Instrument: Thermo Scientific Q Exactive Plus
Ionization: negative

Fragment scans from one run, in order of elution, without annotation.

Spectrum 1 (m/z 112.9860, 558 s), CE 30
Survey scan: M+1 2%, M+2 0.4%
ProductMz = 50.1966; 69.5965
norm. int. = 97.0; 100.0

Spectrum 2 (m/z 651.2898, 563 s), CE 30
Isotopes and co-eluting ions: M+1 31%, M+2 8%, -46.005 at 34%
ProductMz = 61.9883; 80.0437; 350.3685; 568.8456
norm. int. = 100.0; 82.1; 89.2; 88.6

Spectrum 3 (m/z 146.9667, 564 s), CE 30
ProductMz = 61.9885; 87.9256; 102.9489; 123.9468
norm. int. = 100.0; 4.4; 12.0; 2.6

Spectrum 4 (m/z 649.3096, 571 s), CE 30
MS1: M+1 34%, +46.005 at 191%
ProductMz = 59.0141; 121.0298; 122.0333; 363.1340; 649.3083
norm. int. = 6.1; 100.0; 4.6; 4.6; 86.7

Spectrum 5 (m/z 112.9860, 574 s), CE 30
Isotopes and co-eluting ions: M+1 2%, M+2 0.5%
ProductMz = 59.6245; 61.2865; 61.8481; 65.8333; 75.2083
norm. int. = 73.1; 73.9; 82.5; 100.0; 76.5

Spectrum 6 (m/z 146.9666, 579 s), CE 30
ProductMz = 61.9886; 87.9255; 90.9339; 100.9662; 102.9490; 123.9470
norm. int. = 100.0; 6.9; 2.5; 2.0; 19.5; 4.0

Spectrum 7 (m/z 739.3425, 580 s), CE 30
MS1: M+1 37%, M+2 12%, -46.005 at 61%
ProductMz = 84.9440; 90.1168; 466.4875; 542.3698; 675.2016
norm. int. = 72.6; 74.2; 82.2; 100.0; 93.1

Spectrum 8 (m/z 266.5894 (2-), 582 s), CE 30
ProductMz = 68.1159; 68.1199; 79.9576; 80.9653; 97.4364; 97.4425; 266.5885; 290.1443; 291.1471; 453.2185
norm. int. = 11.4; 4.9; 68.2; 3.6; 3.3; 3.6; 100.0; 54.9; 6.9; 7.7

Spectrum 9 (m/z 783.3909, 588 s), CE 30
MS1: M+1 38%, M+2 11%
ProductMz = 72.0201; 98.9520; 104.9979; 152.9891; 379.2638; 413.9406; 772.3425
norm. int. = 77.1; 73.0; 70.8; 71.2; 76.1; 83.1; 100.0

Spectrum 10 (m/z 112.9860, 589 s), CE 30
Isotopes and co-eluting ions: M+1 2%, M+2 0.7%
ProductMz = 50.8677; 102.4867; 106.0006; 110.1222
norm. int. = 100.0; 89.1; 93.2; 99.2

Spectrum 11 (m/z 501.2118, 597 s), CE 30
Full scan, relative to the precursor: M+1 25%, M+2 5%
ProductMz = 67.9325; 86.0249; 99.9991; 120.0127; 139.0226; 143.0902; 187.1161; 327.1467; 414.1787; 501.2095
norm. int. = 17.6; 21.8; 9.4; 58.9; 52.6; 100.0; 27.3; 57.0; 16.0; 67.6

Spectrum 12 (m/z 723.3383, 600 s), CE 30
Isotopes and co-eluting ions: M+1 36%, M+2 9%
ProductMz = 61.9567; 68.0538; 78.9592; 152.9962; 171.0075; 266.7122; 723.3380
norm. int. = 1.1; 7.9; 28.4; 27.2; 3.9; 1.2; 100.0
